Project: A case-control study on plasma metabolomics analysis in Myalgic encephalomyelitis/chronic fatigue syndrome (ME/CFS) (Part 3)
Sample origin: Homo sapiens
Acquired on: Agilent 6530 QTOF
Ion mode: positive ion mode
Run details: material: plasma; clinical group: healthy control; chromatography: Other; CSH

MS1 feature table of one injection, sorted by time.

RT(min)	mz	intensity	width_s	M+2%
1.92	197.175	2.9e3	6	-
1.93	298.343	3.1e3	4	-
1.93	600.465	2.9e3	3	-
1.93	566.947	2.8e3	5	-
1.93	556.443	2.8e3	3	-
1.93	440.213	2.6e3	8	-
1.93	383.324	2.4e3	10	-
1.93	189.057	2.1e3	3	-
1.93	426.200	3.4e3	28	-
1.93	512.410	2.9e3	2	-
1.93	390.283	2.1e3	2	-
1.94	350.299	7.8e3	4	-
1.94	468.386	4.4e3	3	-
1.94	242.119	4.0e3	3	-
1.94	299.262	2.4e3	3	-
1.95	283.261	5.5e3	10	-
1.95	336.315	2.6e3	4	-
1.96	391.284	3.5e3	9	-
1.96	281.251	2.5e3	4	-
1.97	280.162	5.8e3	42	-
1.98	151.097	4.2e3	20	-
1.99	253.237	5.5e3	5	-
1.99	255.232	4.6e3	8	-
1.99	246.242	2.5e3	6	-
1.99	224.128	2.4e3	2	-
1.99	535.905	2.2e3	5	-
2.00	130.102	2.8e3	3	-
2.00	544.922	2.2e3	22	-
2.02	276.194	3.6e3	6	-
2.02	367.266	3.5e3	6	-
2.02	666.434	3.4e3	4	-
2.02	348.307	3.1e3	12	-
2.02	128.105	3.0e3	8	-
2.03	258.099	5.3e3	23	-
2.03	270.022	2.4e3	17	-
2.03	140.076	2.3e3	7	-
2.03	126.094	3.0e3	5	-
2.03	302.146	2.2e3	4	-
2.05	748.037	2.6e3	7	-
2.06	242.120	4.0e3	5	-
2.06	136.065	3.2e3	5	-
2.07	157.115	2.4e3	7	-
2.08	246.241	3.0e3	20	-
2.08	270.020	2.9e3	3	-
2.08	440.218	2.8e3	12	-
2.08	168.121	2.8e3	5	-
2.08	222.114	2.6e3	13	-
2.10	196.136	2.2e3	4	-
2.11	226.211	7.5e3	22	-
2.11	138.126	5.3e3	12	-
2.11	415.216	2.2e3	3	-
2.12	559.948	3.3e3	27	-
2.12	153.092	2.2e3	5	-
2.13	391.283	3.6e3	16	-
2.13	146.151	2.5e3	6	-
2.13	148.087	2.2e3	5	-
2.14	272.262	4.8e3	14	-
2.14	302.145	2.8e3	3	-
2.14	161.076	2.2e3	9	-
2.14	204.120	2.2e3	3	-
2.14	352.248	2.2e3	13	-
2.16	383.328	2.3e3	6	-
2.16	428.377	2.3e3	6	-
2.17	128.108	2.9e3	4	-
2.17	360.359	2.5e3	4	-
2.18	379.236	3.7e3	5	-
2.18	566.943	2.9e3	18	-
2.18	330.333	2.3e3	2	-
2.18	167.019	2.2e3	2	-
2.18	380.279	3.9e3	18	-
2.18	480.333	2.7e3	3	-
2.18	449.316	2.3e3	4	-
2.19	338.096	3.0e3	6	-
2.19	136.071	2.5e3	7	-
2.19	304.306	2.1e3	27	-
2.20	153.131	2.5e3	3	-
2.20	217.106	2.3e3	6	-
2.20	196.133	2.2e3	2	-
2.21	323.195	5.2e3	30	-
2.21	214.090	3.8e3	20	-
2.22	139.118	4.2e3	4	-
2.22	348.298	3.5e3	3	-
2.22	146.155	2.6e3	5	-
2.23	544.419	4.9e3	3	-
2.23	272.266	5.1e3	4	-
2.23	501.351	2.4e3	2	-
2.24	214.191	4.3e3	23	-
2.25	548.925	3.1e3	39	-
2.26	546.355	3.9e3	4	-
2.26	520.886	2.5e3	11	-
2.26	615.260	2.4e3	4	-
2.26	168.116	2.3e3	8	-
2.27	613.260	5.3e3	4	-
2.27	197.171	2.9e3	5	-
2.27	162.118	2.8e3	17	-
2.27	272.150	2.4e3	7	-
2.27	242.121	4.5e3	9	-
2.27	228.207	3.4e3	3	-
2.27	239.149	3.3e3	26	-
2.27	228.109	2.9e3	3	-
2.27	231.140	2.2e3	13	-
2.28	152.049	3.1e3	4	-
2.28	545.931	2.5e3	11	-
2.28	630.327	2.3e3	4	-
2.28	658.509	2.1e3	2	-
2.29	253.238	5.6e3	20	-
2.30	614.482	2.2e3	2	-
2.31	258.098	4.9e3	11	-
2.31	133.141	3.9e3	11	-
2.32	570.462	2.6e3	4	-
2.32	464.330	3.4e3	4	-
2.32	482.323	3.0e3	3	-
2.32	748.040	2.7e3	11	-
2.32	128.108	2.6e3	5	-
2.33	376.307	4.4e3	3	-
2.33	383.323	2.2e3	5	-
2.34	359.280	5.0e3	2	-
2.34	165.111	4.0e3	5	-
2.35	386.270	7.0e3	3	-
2.36	387.278	7.9e3	2	-
2.36	482.402	4.3e3	4	-
2.36	351.303	3.6e3	5	-
2.36	371.072	2.6e3	4	-
2.37	438.377	6.1e3	3	-
2.37	276.196	3.1e3	6	-
2.37	270.022	2.5e3	5	-
2.37	125.099	8.8e3	11	-
2.37	551.928	3.4e3	28	-
2.37	302.145	2.7e3	23	-
2.37	123.084	2.2e3	3	-
2.37	163.095	2.1e3	2	-
2.38	394.351	5.1e3	3	-
2.38	138.126	4.9e3	19	-
2.38	650.438	4.0e3	5	-
2.38	228.104	3.5e3	6	-
2.38	301.290	2.5e3	10	-
2.38	222.115	2.1e3	5	-
2.39	360.362	3.2e3	4	-
2.39	159.034	2.4e3	3	-
2.40	550.390	2.4e3	4	-
2.42	258.102	4.9e3	4	-
2.42	576.374	5.1e3	3	-
2.42	228.108	2.8e3	3	-
2.42	126.096	2.8e3	4	-
2.43	424.264	2.8e3	3	-
2.44	242.122	4.5e3	7	-
2.45	140.074	2.9e3	7	-
2.45	358.361	2.5e3	4	-
2.45	440.223	2.4e3	6	-
2.46	358.368	3.4e3	4	-
2.46	267.252	2.5e3	12	-
2.46	379.242	2.5e3	4	-
2.47	300.147	8.5e3	21	-
2.47	476.354	2.9e3	4	-
2.47	139.121	3.7e3	3	-
2.47	281.242	2.1e3	5	-
2.48	269.230	5.4e3	2	-
2.48	228.206	3.2e3	9	-
2.48	440.215	2.7e3	28	-
2.48	441.320	2.4e3	3	-
2.49	255.228	6.1e3	6	-
2.49	151.096	4.7e3	49	-
2.49	428.373	4.4e3	4	-
2.49	218.125	2.4e3	4	-
2.50	126.102	2.7e3	3	-
2.50	123.087	2.3e3	8	-
2.51	391.284	3.6e3	15	-
2.51	351.298	3.2e3	5	-
2.51	168.117	2.5e3	2	-
2.52	283.261	5.5e3	17	-
2.52	695.145	4.5e3	145	-
2.52	146.979	3.5e3	17	-
2.52	548.926	3.4e3	9	-
2.52	430.385	3.1e3	4	-
2.52	146.066	2.2e3	12	-
2.52	253.237	5.7e3	21	-
2.53	276.194	2.4e3	4	-
2.54	214.090	3.6e3	13	-
2.54	222.115	2.5e3	6	-
2.55	385.377	8.9e3	4	-
2.55	275.276	7.1e3	86	-
2.55	346.272	6.6e3	2	-
2.56	323.196	5.4e3	36	-
2.56	390.286	3.0e3	34	-
2.57	533.906	3.0e3	24	-
2.57	206.088	2.4e3	4	-
2.57	282.272	2.1e3	5	-
2.58	272.260	4.4e3	11	-
2.59	272.266	4.5e3	6	-
2.59	520.887	2.3e3	9	-
2.60	352.109	2.5e3	15	-
2.61	222.112	2.3e3	4	-
2.62	178.121	5.8e3	47	-
2.62	783.496	2.7e3	7	-
2.62	231.139	2.4e3	4	-
2.62	560.946	2.1e3	10	-
2.64	125.098	8.4e3	18	-
2.64	212.193	7.5e3	3	-
2.64	312.360	4.8e3	4	-
2.64	377.217	4.7e3	3	-
2.64	242.124	3.9e3	4	-
2.65	338.092	4.5e3	86	-
2.65	157.115	2.4e3	9	-
2.65	674.467	2.2e3	3	-
2.66	128.107	4.5e3	19	-
2.67	331.282	7.4e3	16	-
2.67	228.105	4.0e3	16	-
2.67	378.219	3.5e3	3	-
2.67	390.282	2.3e3	14	-
2.67	130.100	3.3e3	5	-
2.67	214.089	3.0e3	3	-
2.67	146.064	2.3e3	5	-
2.67	217.109	2.2e3	5	-
2.68	126.096	2.5e3	5	-
2.68	748.044	2.1e3	3	-
2.69	239.150	3.5e3	8	-
2.69	214.192	3.2e3	9	-
2.70	714.467	7.9e3	3	-
2.70	166.099	5.7e3	10	-
2.70	348.306	5.0e3	13	-
2.70	162.117	2.8e3	8	-
2.70	308.208	2.6e3	15	-
2.70	218.121	2.3e3	8	-
2.71	138.126	5.0e3	8	-
2.71	242.120	4.1e3	7	-
2.71	548.921	3.1e3	9	-
2.71	217.106	2.2e3	4	-
2.72	197.175	2.8e3	5	-
2.72	153.125	2.3e3	4	-
2.73	430.388	8.8e3	4	-
2.73	200.076	5.2e3	12	-
2.73	357.299	4.1e3	2	-
2.73	214.095	2.9e3	3	-
2.73	189.060	2.8e3	5	-
2.74	139.123	5.5e3	6	-
2.75	441.330	2.5e3	5	-
2.75	136.072	2.3e3	3	-
2.75	383.324	2.3e3	12	-
2.76	523.881	3.3e3	17	-
2.76	453.228	5.3e3	69	-
2.76	228.207	4.5e3	8	-
2.76	276.197	3.1e3	11	-
2.76	545.931	2.9e3	14	-
2.77	138.124	4.7e3	19	-
2.77	519.364	2.5e3	5	-
2.79	256.821	2.2e3	3	-
2.80	520.368	6.1e3	3	-
2.81	367.265	5.6e3	9	-
2.81	351.307	3.1e3	4	-
2.81	302.142	3.1e3	15	-
2.81	255.231	5.6e3	7	-
2.81	165.113	4.6e3	80	-
2.81	214.193	3.8e3	14	-
2.81	120.091	2.2e3	4	-
2.82	242.123	4.6e3	10	-
2.82	381.291	2.8e3	4	-
2.82	308.289	2.6e3	4	-
2.82	402.350	2.5e3	5	-
2.83	379.279	4.5e3	2	-
2.83	458.418	4.0e3	3	-
2.83	339.282	3.5e3	5	-
2.83	401.337	2.3e3	3	-
2.83	592.948	2.1e3	11	-
2.84	444.396	3.7e3	3	-
2.84	237.172	3.2e3	8	-
2.84	214.091	3.0e3	5	-
2.85	239.152	2.7e3	6	-
2.85	219.205	2.5e3	24	-
2.85	157.116	2.3e3	3	-
2.86	359.314	7.2e3	15	-
2.86	246.240	2.9e3	12	-
2.87	408.311	5.0e3	3	-
2.87	166.102	4.8e3	6	-
2.87	338.090	3.4e3	3	-
2.87	267.253	3.2e3	11	-
2.88	453.225	4.8e3	9	-
2.88	270.244	3.2e3	3	-
2.88	371.099	3.2e3	2	-
2.88	554.176	2.7e3	3	-
2.89	426.201	3.6e3	36	-
2.89	459.415	3.2e3	4	-
2.89	445.392	2.9e3	3	-
2.89	214.097	2.8e3	2	-
2.89	224.128	2.1e3	4	-
2.90	350.301	9.0e3	6	-
2.90	545.928	2.7e3	4	-
2.91	125.103	8.1e3	8	-
2.91	520.883	2.2e3	18	-
2.91	222.113	2.2e3	3	-
2.91	168.117	2.2e3	10	-
2.91	125.100	8.7e3	7	-
2.91	376.340	6.5e3	15	-
2.91	269.243	2.7e3	6	-
2.91	560.948	2.6e3	16	-
2.92	197.176	3.8e3	15	-
2.92	338.094	3.8e3	8	-
2.92	544.920	3.8e3	5	-
2.92	387.283	3.3e3	3	-
2.92	396.453	3.0e3	2	-
2.93	440.217	3.8e3	12	-
2.94	367.272	8.5e3	7	-
2.94	153.134	2.6e3	6	-
2.96	381.294	6.3e3	8	-
2.96	382.300	2.7e3	6	-
2.96	153.129	2.4e3	9	-
2.96	587.947	2.1e3	6	-
2.96	559.394	7.6e3	3	-
2.96	539.297	5.7e3	2	-
2.96	130.101	3.6e3	4	-
2.97	200.074	4.9e3	6	-
2.97	217.110	3.1e3	4	-
2.98	390.284	3.0e3	7	-
2.98	536.911	2.9e3	8	-
2.98	392.285	2.1e3	3	-
3.00	304.303	2.1e3	9	-
3.01	166.103	4.6e3	6	-
3.01	198.182	2.4e3	2	-
3.01	784.564	2.1e3	3	-
3.01	408.307	6.6e3	3	-
3.02	404.370	7.0e3	4	-
3.02	418.385	6.9e3	5	-
3.02	444.379	5.4e3	2	-
3.02	592.944	3.9e3	11	-
3.02	702.584	3.7e3	3	-
3.02	348.305	3.3e3	3	-
3.02	587.941	2.7e3	6	-
3.02	144.981	2.4e3	15	-
3.02	138.906	2.3e3	17	-
3.02	607.976	2.2e3	3	-
3.03	383.261	8.8e3	2	-
3.03	719.557	8.6e3	2	-
3.03	775.161	5.4e3	2	-
3.03	695.600	4.0e3	2	-
3.03	270.024	3.9e3	7	-
3.03	518.885	3.7e3	4	-
3.03	756.026	2.8e3	2	-
3.03	281.164	2.3e3	3	-
3.03	500.326	2.1e3	5	-
3.04	178.120	5.8e3	17	-
3.04	302.144	3.9e3	8	-
3.04	733.516	3.6e3	2	-
3.04	530.906	3.1e3	16	-
3.04	538.344	3.1e3	1	-
3.04	413.268	2.7e3	5	-
3.04	593.946	2.6e3	4	-
3.04	449.322	2.2e3	3	-
3.05	390.349	7.3e3	4	-
3.05	447.421	6.2e3	4	-
3.05	433.405	5.0e3	4	-
3.05	712.004	4.1e3	2	-
3.06	689.489	6.1e3	2	-
3.06	272.261	4.3e3	8	-
3.06	167.148	2.3e3	4	-
3.06	668.483	3.7e3	2	-
3.06	678.469	2.9e3	5	-
3.06	167.105	2.7e3	6	-
3.06	154.122	2.3e3	4	-
3.06	219.207	2.3e3	5	-
3.07	645.464	8.1e3	2	-
3.07	138.126	4.7e3	29	-
3.07	355.283	3.8e3	2	-
3.07	426.208	3.4e3	2	-
3.07	276.196	2.8e3	13	-
3.08	253.239	8.1e3	4	-
3.08	255.234	5.5e3	19	-
3.08	230.141	4.5e3	2	-
3.08	453.227	4.2e3	5	-
3.09	267.255	4.4e3	8	-
3.09	536.916	2.2e3	3	-
3.09	214.095	2.1e3	3	-
3.10	376.340	5.5e3	9	-
3.10	338.092	3.3e3	5	-
3.11	1140.819	2.6e3	3	-
3.11	1096.790	3.0e3	2	-
3.11	552.926	2.1e3	15	-
3.12	560.402	5.3e3	3	-
3.12	148.953	2.6e3	15	-
3.13	1052.764	4.3e3	3	26
3.13	368.275	2.7e3	3	-
3.13	161.077	2.4e3	17	-
3.14	513.385	8.6e3	2	-
3.14	1008.737	6.9e3	2	-
3.14	270.022	5.8e3	4	-
3.14	520.886	4.2e3	10	-
3.14	545.930	4.1e3	24	-
3.14	402.353	2.6e3	12	-
3.14	449.332	2.5e3	7	-
3.14	378.358	2.2e3	2	-
3.15	964.711	6.5e3	3	-
3.15	228.106	5.2e3	12	-
3.15	308.206	3.5e3	13	-
3.15	560.949	3.2e3	58	-
3.15	597.167	3.1e3	3	-
3.15	537.207	2.4e3	2	-
3.15	393.293	8.3e3	5	-
3.15	920.686	8.2e3	2	-
3.15	491.374	5.7e3	3	-
3.15	631.932	5.7e3	3	-
3.15	614.905	5.1e3	3	-
3.15	430.367	4.8e3	5	-
